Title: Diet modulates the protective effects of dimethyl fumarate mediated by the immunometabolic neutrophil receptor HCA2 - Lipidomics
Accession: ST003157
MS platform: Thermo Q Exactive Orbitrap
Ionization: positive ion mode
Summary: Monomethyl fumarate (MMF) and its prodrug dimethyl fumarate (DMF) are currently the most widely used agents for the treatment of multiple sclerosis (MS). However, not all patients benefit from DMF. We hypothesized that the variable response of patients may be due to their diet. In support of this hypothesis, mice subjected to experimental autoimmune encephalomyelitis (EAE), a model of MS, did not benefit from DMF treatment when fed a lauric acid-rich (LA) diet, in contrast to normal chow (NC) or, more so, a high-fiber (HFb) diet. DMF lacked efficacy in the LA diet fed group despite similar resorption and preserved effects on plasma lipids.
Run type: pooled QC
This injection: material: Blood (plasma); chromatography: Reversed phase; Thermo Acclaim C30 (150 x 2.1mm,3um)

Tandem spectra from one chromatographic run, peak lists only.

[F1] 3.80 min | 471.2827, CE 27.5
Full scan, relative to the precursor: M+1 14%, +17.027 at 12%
|Mass|Rel. Int.|
|---:|---:|
|471.284|100|
|91.954|65|
|91.949|47|
|232.239|47|
|212.007|37|
|165.117|35|
|75.878|29|

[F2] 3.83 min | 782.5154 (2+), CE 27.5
|Mass|Rel. Int.|
|---:|---:|
|309.280|100|
|133.086|31|
|177.113|10|
|184.074|6|
|310.284|6|
|243.123|4|
|287.151|4|
|311.296|4|
|283.177|3|
|155.070|3|
|327.203|3|
|137.060|3|
|755.988|3|
|1404.436|3|
|199.096|3|
|1054.894|2|
|558.968|2|
|131.070|2|
|351.288|2|
|307.266|2|
|239.150|2|
|195.123|2|
|744.376|2|
|111.044|2|

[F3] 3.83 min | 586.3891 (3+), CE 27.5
|Mass|Rel. Int.|
|---:|---:|
|954.091|100|
|938.207|96|
|870.493|85|
|494.642|85|
|759.912|79|
|577.656|78|
|550.521|77|
|450.824|75|
|291.989|70|
|224.323|68|
|126.124|43|

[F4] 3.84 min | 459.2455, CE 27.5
|Mass|Rel. Int.|
|---:|---:|
|91.949|100|
|459.247|73|
|146.983|42|
|276.837|41|
|292.306|36|
|110.027|35|
|69.889|34|
|61.079|33|
|64.090|30|

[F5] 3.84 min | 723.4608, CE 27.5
|Mass|Rel. Int.|
|---:|---:|
|91.952|100|
|89.060|61|
|133.087|49|
|537.156|38|
|358.096|37|

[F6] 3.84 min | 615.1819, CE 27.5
|Mass|Rel. Int.|
|---:|---:|
|488.284|100|
|146.982|97|
|547.353|49|
|615.184|35|
|342.309|31|
|91.954|29|
|86.097|27|
|487.285|26|
|91.948|15|
|596.267|13|
|592.887|12|
|60.925|9|
|50.937|8|

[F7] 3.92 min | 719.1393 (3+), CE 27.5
|Mass|Rel. Int.|
|---:|---:|
|311.295|100|
|309.277|18|
|184.074|17|
|177.113|16|
|552.814|14|
|1034.744|14|
|312.299|13|
|913.538|13|
|363.978|9|
|170.023|8|
|192.168|8|
|218.376|8|
|151.679|7|

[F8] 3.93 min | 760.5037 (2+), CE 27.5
|Mass|Rel. Int.|
|---:|---:|
|309.280|100|
|133.086|93|
|184.074|84|
|177.113|26|
|195.124|14|
|201.485|13|
|212.705|12|
|155.832|12|
|119.132|12|

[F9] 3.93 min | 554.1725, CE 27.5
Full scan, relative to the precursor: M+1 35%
|Mass|Rel. Int.|
|---:|---:|
|104.108|100|
|91.954|84|
|91.948|49|
|184.073|35|
|314.152|29|
|227.772|29|
|337.355|28|
|435.907|27|
|337.313|26|
|131.868|24|

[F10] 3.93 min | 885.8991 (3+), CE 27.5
|Mass|Rel. Int.|
|---:|---:|
|311.297|100|
|309.280|84|
|2596.700|71|
|312.298|58|
|839.479|56|
|510.161|55|
|376.782|54|
|392.215|49|
|241.854|45|
|229.636|42|
|188.657|35|
|202.861|35|
|201.260|33|

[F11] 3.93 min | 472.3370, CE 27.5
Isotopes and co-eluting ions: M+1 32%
|Mass|Rel. Int.|
|---:|---:|
|472.342|100|
|91.951|44|
|416.278|19|
|417.111|18|
|339.772|16|
|177.123|16|
|126.843|14|

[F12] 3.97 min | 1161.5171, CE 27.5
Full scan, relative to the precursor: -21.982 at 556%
|Mass|Rel. Int.|
|---:|---:|
|630.189|100|
|91.950|80|
|701.265|70|
|487.272|52|
|104.107|49|
|1014.154|37|
|313.062|31|

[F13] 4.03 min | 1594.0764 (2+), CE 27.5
|Mass|Rel. Int.|
|---:|---:|
|546.355|100|
|487.281|61|
|547.358|34|
|488.285|17|
|1069.720|10|
|1070.725|9|
|538.389|4|

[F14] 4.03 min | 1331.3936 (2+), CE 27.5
|Mass|Rel. Int.|
|---:|---:|
|546.355|100|
|487.281|81|
|547.358|18|
|488.285|13|
|1069.721|9|
|1070.724|4|
|538.389|4|

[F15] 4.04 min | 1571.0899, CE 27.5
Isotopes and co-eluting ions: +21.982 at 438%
|Mass|Rel. Int.|
|---:|---:|
|524.373|100|
|184.074|62|
|506.361|18|
|1047.744|3|

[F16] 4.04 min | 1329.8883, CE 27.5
|Mass|Rel. Int.|
|---:|---:|
|104.107|100|
|91.952|13|
|487.282|7|
|105.111|5|
|546.352|5|
|198.090|5|
|898.697|4|
|717.472|3|
|622.869|3|
|95.972|3|

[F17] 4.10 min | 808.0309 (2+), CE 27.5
|Mass|Rel. Int.|
|---:|---:|
|309.279|100|
|487.279|76|
|953.147|74|
|327.381|73|
|546.359|71|
|922.254|71|
|471.207|67|
|248.123|59|
|133.086|55|
|172.403|49|
|184.073|47|
|217.567|46|
|167.790|44|
|144.315|42|
|179.582|42|
|158.787|41|
|191.583|40|
|153.385|39|
|140.447|34|

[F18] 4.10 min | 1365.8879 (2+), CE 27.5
|Mass|Rel. Int.|
|---:|---:|
|546.355|100|
|487.282|73|
|547.358|17|
|1069.714|13|
|488.287|7|
|1070.735|4|
|1809.320|3|
|2674.704|3|
|572.844|3|
|504.223|2|
|279.512|2|
|294.170|2|

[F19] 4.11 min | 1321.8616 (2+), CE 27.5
|Mass|Rel. Int.|
|---:|---:|
|546.355|100|
|487.281|84|
|547.358|20|
|488.285|11|
|1069.723|6|
|1219.468|3|
|489.665|3|
|1363.412|3|
|508.508|3|
|510.916|3|
|486.500|3|
|358.419|3|
|472.266|2|
|341.829|2|
|233.142|2|
|255.883|2|
|321.067|2|

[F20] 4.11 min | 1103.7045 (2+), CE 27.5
|Mass|Rel. Int.|
|---:|---:|
|546.355|100|
|487.281|82|
|1069.724|10|
|488.285|7|
|546.436|5|
|547.363|5|
|1951.755|4|
|988.601|4|
|1306.339|3|
|292.959|2|
|293.433|2|
|243.871|2|

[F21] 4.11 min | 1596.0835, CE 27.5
|Mass|Rel. Int.|
|---:|---:|
|487.280|100|
|546.355|82|
|547.361|44|
|488.286|41|
|548.363|33|
|489.292|16|
|1071.710|14|
|842.257|14|
|575.753|13|
|686.905|13|
|242.515|11|

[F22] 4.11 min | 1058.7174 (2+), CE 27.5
|Mass|Rel. Int.|
|---:|---:|
|546.355|100|
|487.284|87|
|1946.357|32|
|506.364|30|
|524.376|27|
|495.854|26|
|549.467|26|
|209.220|23|
|216.312|21|
|160.706|19|

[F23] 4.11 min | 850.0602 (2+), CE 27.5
|Mass|Rel. Int.|
|---:|---:|
|311.295|100|
|133.086|27|
|312.298|21|
|309.280|11|
|177.113|9|
|1139.174|7|
|419.235|6|
|487.281|5|
|521.702|5|
|252.278|5|
|488.288|5|
|319.766|5|
|219.180|4|
|208.485|4|
|177.208|3|
|147.806|3|
|117.327|3|
|119.547|3|
|120.110|3|

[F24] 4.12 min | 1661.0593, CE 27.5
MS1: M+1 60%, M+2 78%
|Mass|Rel. Int.|
|---:|---:|
|546.354|100|
|487.279|85|
|1071.336|13|
|299.961|12|
|296.859|11|
|361.872|10|
|269.915|10|
|175.466|9|
|160.498|7|

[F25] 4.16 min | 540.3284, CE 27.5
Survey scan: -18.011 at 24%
|Mass|Rel. Int.|
|---:|---:|
|184.074|100|
|185.077|32|
|186.079|29|
|104.108|19|
|91.949|9|
|283.869|6|
|225.918|6|
|86.920|5|
|207.249|5|

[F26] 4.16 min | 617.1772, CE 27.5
|Mass|Rel. Int.|
|---:|---:|
|146.982|100|
|184.074|67|
|617.182|55|
|91.951|32|
|86.097|24|
|434.332|23|
|412.352|21|
|558.168|12|
|147.985|11|
|558.330|11|
|433.332|10|
|411.351|9|
|425.455|8|
|129.027|7|
|82.004|6|

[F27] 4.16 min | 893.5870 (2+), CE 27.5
|Mass|Rel. Int.|
|---:|---:|
|311.296|100|
|133.086|61|
|309.280|55|
|184.074|27|
|718.485|16|
|483.875|15|
|285.748|15|
|382.558|15|
|177.112|14|
|205.242|14|
|169.877|11|
|182.362|11|
|140.884|9|
|137.357|9|

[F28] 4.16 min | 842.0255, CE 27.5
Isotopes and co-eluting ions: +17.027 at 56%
|Mass|Rel. Int.|
|---:|---:|
|89.060|100|
|91.954|83|
|133.086|70|
|91.948|55|
|87.044|41|
|557.935|39|
|311.294|37|
|464.114|35|
|356.175|35|
|274.074|34|
|497.535|32|
|136.176|31|
|175.929|31|
|209.914|31|

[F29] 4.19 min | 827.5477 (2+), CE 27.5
|Mass|Rel. Int.|
|---:|---:|
|311.295|100|
|133.086|35|
|309.281|17|
|1038.580|13|
|583.337|10|
|573.465|9|
|581.427|9|
|316.271|8|
|177.111|8|
|123.067|7|
|121.173|6|

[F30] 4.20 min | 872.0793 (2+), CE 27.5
|Mass|Rel. Int.|
|---:|---:|
|311.297|100|
|133.086|60|
|309.279|42|
|1370.775|24|
|1188.027|22|
|822.751|21|
|312.299|20|
|607.230|20|
|593.970|18|
|480.329|18|
|778.239|18|
|310.284|16|
|155.071|12|
|191.669|12|
|125.274|11|
|123.009|10|

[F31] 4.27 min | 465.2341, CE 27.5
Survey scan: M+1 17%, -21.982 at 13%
|Mass|Rel. Int.|
|---:|---:|
|465.235|100|
|91.953|63|
|91.948|40|
|125.112|25|
|88.873|24|

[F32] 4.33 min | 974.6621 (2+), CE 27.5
|Mass|Rel. Int.|
|---:|---:|
|309.280|100|
|323.258|48|
|1823.009|27|
|1157.516|24|
|662.846|23|
|310.283|22|
|609.153|20|
|556.337|19|
|413.607|19|
|328.037|17|
|273.000|16|
|210.971|15|
|222.083|15|
|187.052|14|
|194.427|14|
|169.537|12|

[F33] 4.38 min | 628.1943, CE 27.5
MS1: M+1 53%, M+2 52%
|Mass|Rel. Int.|
|---:|---:|
|501.297|100|
|104.107|84|
|184.073|47|
|91.949|25|
|91.954|21|
|461.745|20|
|616.438|20|
|126.855|19|
|244.138|18|
|272.756|18|
|107.098|18|
|64.917|14|

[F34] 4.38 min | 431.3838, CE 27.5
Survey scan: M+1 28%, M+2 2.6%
|Mass|Rel. Int.|
|---:|---:|
|91.951|100|
|381.345|37|
|115.988|35|
|52.959|31|
|51.020|26|

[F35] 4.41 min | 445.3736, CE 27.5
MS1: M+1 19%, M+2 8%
|Mass|Rel. Int.|
|---:|---:|
|91.949|100|
|359.028|85|
|91.955|81|
|91.058|70|
|262.998|55|
|160.854|54|
|143.113|53|
|176.068|51|
|387.328|49|
|167.055|46|

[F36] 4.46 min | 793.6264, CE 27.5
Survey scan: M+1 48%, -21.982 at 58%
|Mass|Rel. Int.|
|---:|---:|
|81.019|100|
|250.179|90|
|221.177|56|
|89.060|39|
|91.953|37|
|266.175|28|
|94.027|25|
|309.280|17|
|133.087|16|
|761.174|13|
|220.168|12|
|192.138|12|
|248.162|11|
|564.046|11|
|236.166|11|
|150.090|10|
|103.959|10|
|206.152|9|

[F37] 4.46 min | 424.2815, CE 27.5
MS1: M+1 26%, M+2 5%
|Mass|Rel. Int.|
|---:|---:|
|58.066|100|
|123.117|55|
|96.993|48|
|91.951|37|
|140.144|37|
|81.116|31|
|64.936|30|
|141.142|30|

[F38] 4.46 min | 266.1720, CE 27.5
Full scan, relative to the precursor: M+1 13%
|Mass|Rel. Int.|
|---:|---:|
|266.174|100|
|220.168|5|
|91.952|3|
|206.028|2|
|84.057|1|
|214.060|1|
|112.970|1|
|198.772|1|
|106.077|1|

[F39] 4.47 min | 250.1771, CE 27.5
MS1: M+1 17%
|Mass|Rel. Int.|
|---:|---:|
|250.179|100|
|91.951|2|
|233.835|1|
|246.080|1|
|144.127|1|
|119.057|1|
|75.911|1|
|77.098|1|

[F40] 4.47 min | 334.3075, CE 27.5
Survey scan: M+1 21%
|Mass|Rel. Int.|
|---:|---:|
|317.285|100|
|91.950|85|
|124.863|58|
|215.074|51|
